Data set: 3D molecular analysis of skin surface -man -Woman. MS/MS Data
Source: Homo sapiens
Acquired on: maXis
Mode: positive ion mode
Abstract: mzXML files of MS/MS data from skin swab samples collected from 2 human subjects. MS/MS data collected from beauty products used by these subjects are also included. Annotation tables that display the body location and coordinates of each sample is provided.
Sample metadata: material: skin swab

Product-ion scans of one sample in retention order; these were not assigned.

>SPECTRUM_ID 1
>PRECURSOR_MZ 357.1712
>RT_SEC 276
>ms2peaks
(357.1666 : 44)
(355.3420 : 45)
(321.1624 : 50)
(318.9727 : 49)
(314.6686 : 48)
(311.0955 : 38)
(293.2087 : 41)
(257.0854 : 100)
(211.1361 : 38)
(207.1327 : 49)
(205.0841 : 41)
(170.0952 : 37)
(155.0241 : 42)
(151.8072 : 40)
//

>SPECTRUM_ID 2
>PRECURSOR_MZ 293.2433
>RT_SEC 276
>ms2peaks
(291.1574 : 100)
(291.1322 : 72)
(274.2210 : 65)
(270.1005 : 75)
(257.1821 : 68)
(253.9052 : 75)
(235.1304 : 62)
(203.0797 : 76)
(195.1383 : 51)
(187.0013 : 85)
(160.1336 : 69)
(147.1163 : 73)
(133.0969 : 48)
(123.0380 : 54)
//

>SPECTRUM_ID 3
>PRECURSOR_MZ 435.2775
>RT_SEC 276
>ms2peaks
(435.2720 : 100)
(433.2476 : 20)
(433.2028 : 9)
(393.0152 : 10)
(377.9836 : 10)
(363.2147 : 10)
(353.8167 : 10)
(338.1259 : 12)
(253.1352 : 11)
(249.1411 : 9)
(241.0325 : 9)
(213.1101 : 10)
(133.0832 : 10)
(124.0778 : 9)
//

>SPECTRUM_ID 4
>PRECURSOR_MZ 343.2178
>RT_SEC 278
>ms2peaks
(341.2682 : 60)
(325.1983 : 71)
(311.2256 : 65)
(305.2438 : 68)
(291.2086 : 64)
(277.2218 : 63)
(263.2026 : 65)
(252.1105 : 65)
(240.2297 : 100)
(237.0959 : 73)
(202.9608 : 62)
(194.1305 : 68)
(191.1060 : 64)
(97.1020 : 82)
//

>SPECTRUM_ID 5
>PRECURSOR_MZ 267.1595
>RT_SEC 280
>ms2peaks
(265.1649 : 65)
(253.0941 : 81)
(251.1956 : 97)
(237.1521 : 100)
(229.8113 : 90)
(224.1593 : 67)
(217.0827 : 69)
(210.1224 : 76)
(203.1791 : 78)
(188.0288 : 93)
(172.2173 : 79)
(161.1243 : 86)
(147.1137 : 76)
(76.9189 : 76)
//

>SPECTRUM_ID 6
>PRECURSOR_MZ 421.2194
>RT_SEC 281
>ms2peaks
(421.2206 : 100)
(419.2363 : 72)
(418.3536 : 41)
(405.2573 : 37)
(330.1626 : 42)
(303.6707 : 40)
(297.1719 : 49)
(284.9728 : 38)
(267.1649 : 40)
(250.0984 : 35)
(233.1329 : 44)
(231.1437 : 34)
(161.0637 : 34)
(83.9026 : 41)
//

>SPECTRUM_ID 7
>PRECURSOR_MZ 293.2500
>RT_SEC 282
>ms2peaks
(291.1643 : 33)
(291.1202 : 38)
(282.1443 : 44)
(279.1304 : 10)
(275.2074 : 26)
(275.1711 : 27)
(274.2178 : 27)
(241.2149 : 39)
(239.1392 : 57)
(234.1185 : 44)
(228.1098 : 46)
(216.1102 : 34)
(173.0934 : 30)
(160.1319 : 100)
//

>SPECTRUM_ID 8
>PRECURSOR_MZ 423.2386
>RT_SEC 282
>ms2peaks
(423.2376 : 50)
(421.2845 : 55)
(421.2238 : 100)
(406.2394 : 33)
(399.1108 : 36)
(387.2761 : 32)
(358.0597 : 37)
(340.1161 : 41)
(307.1252 : 34)
(246.0922 : 39)
(238.1492 : 32)
(216.8218 : 32)
(214.1312 : 33)
(205.0899 : 30)
//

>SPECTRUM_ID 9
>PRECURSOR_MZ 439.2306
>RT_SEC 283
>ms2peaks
(439.2311 : 100)
(437.2645 : 24)
(437.1390 : 11)
(436.3155 : 18)
(436.2812 : 18)
(421.3475 : 14)
(393.2364 : 14)
(383.0929 : 16)
(379.2233 : 12)
(245.3061 : 13)
(227.1327 : 14)
(192.9842 : 13)
(191.1363 : 12)
(132.1047 : 12)
//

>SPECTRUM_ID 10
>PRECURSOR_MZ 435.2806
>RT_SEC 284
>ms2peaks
(433.2921 : 48)
(433.2529 : 73)
(432.2800 : 55)
(379.1803 : 61)
(361.2074 : 52)
(357.9769 : 50)
(326.7433 : 55)
(275.1183 : 57)
(245.1346 : 100)
(211.1507 : 55)
(146.0946 : 74)
(135.0743 : 55)
(131.0841 : 50)
(123.0844 : 65)
//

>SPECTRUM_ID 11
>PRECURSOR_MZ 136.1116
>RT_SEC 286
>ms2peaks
(136.1090 : 89)
(134.0792 : 76)
(121.0899 : 80)
(119.9624 : 54)
(116.1008 : 37)
(113.9535 : 54)
(110.0946 : 72)
(86.9468 : 100)
//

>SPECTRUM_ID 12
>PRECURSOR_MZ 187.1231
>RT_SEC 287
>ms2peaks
(185.1362 : 79)
(181.0724 : 100)
(148.0689 : 74)
(136.1008 : 38)
(128.9780 : 92)
(99.0532 : 53)
//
